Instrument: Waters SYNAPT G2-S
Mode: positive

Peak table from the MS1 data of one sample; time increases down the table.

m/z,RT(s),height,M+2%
310.9331,206,3.4e2,-
285.8798,206,3.3e2,-
193.9497,206,2.4e2,-
499.1912,206,1.6e2,-
297.8350,206,1.5e2,-
192.9182,206,1.4e2,-
126.9718,210,1.9e3,-
159.9585,210,4.9e2,-
237.9339,210,4.8e2,-
218.8671,210,2.4e2,-
230.1433,210,2.3e2,-
159.0923,210,2.2e2,-
367.8323,210,2.2e2,-
287.9127,210,1.8e2,-
223.9067,214,9.1e2,-
207.0974,214,4.6e2,-
391.2269,214,3.4e2,-
313.8828,214,3.2e2,-
308.8677,214,3.1e2,-
110.0090,214,3.1e2,-
216.9404,214,2.8e2,-
328.8791,214,2.7e2,-
367.8231,214,2.4e2,-
221.1601,214,2.0e2,-
209.9401,219,7.0e2,-
414.2678,219,6.1e2,-
248.9027,219,3.0e2,-
288.8628,219,2.4e2,-
156.9645,219,1.9e2,-
119.9574,219,1.6e2,-
101.9583,222,2.5e2,-
127.9699,222,2.3e2,-
124.0873,222,2.3e2,-
297.8714,222,2.0e2,-
185.9399,222,1.5e2,-
149.9067,227,7.8e2,-
242.8904,227,4.5e2,-
116.9754,227,3.9e2,-
199.9436,227,2.5e2,-
158.1185,227,2.4e2,-
261.1294,227,2.3e2,-
124.9756,227,2.0e2,-
282.2199,230,3.7e2,-
219.8961,230,2.6e2,-
201.8641,230,1.5e2,-
132.9539,230,1.4e2,-
172.9766,234,8.4e2,-
193.9161,234,7.2e2,-
149.9532,234,3.4e2,-
287.9217,234,3.3e2,-
225.9098,234,2.6e2,-
239.9560,234,2.5e2,-
267.1223,234,1.9e2,-
102.0133,238,9.5e2,-
257.1354,238,6.0e2,-
192.9316,238,5.2e2,-
435.2557,238,3.3e2,-
251.9065,238,2.3e2,-
114.9713,242,1.5e3,-
124.9565,242,6.6e2,-
140.9938,242,4.9e2,-
217.8592,242,4.4e2,-
193.1305,242,4.1e2,-
201.8847,242,4.1e2,-
193.9461,242,3.1e2,-
361.2189,242,3.1e2,-
130.0082,242,2.9e2,-
158.0022,242,2.2e2,-
105.9629,242,2.1e2,-
210.1127,242,1.8e2,-
194.9282,242,1.6e2,-
157.0836,247,5.3e2,-
251.8978,247,4.1e2,-
243.8835,247,4.0e2,-
234.8624,247,3.3e2,-
162.9381,247,2.5e2,-
310.9361,247,2.5e2,-
221.1623,247,1.9e2,-
317.8505,247,1.8e2,-
211.9262,247,1.4e2,-
192.9283,250,3.3e2,-
108.9614,250,3.1e2,-
182.9621,250,2.7e2,-
407.8227,250,1.4e2,-
549.1809,255,9.0e2,-
551.1794,255,4.2e2,-
250.9532,255,3.9e2,-
178.9086,255,2.3e2,-
210.9356,255,2.2e2,-
307.9412,255,1.9e2,-
116.9627,255,1.8e2,-
190.9533,255,1.7e2,-
260.8845,255,1.6e2,-
227.9377,255,1.3e2,-
138.9803,255,1.1e2,-
135.0142,258,8.5e2,-
277.1041,258,3.1e2,-
144.9825,258,2.5e2,-
128.9706,258,2.5e2,-
104.9550,258,2.2e2,-
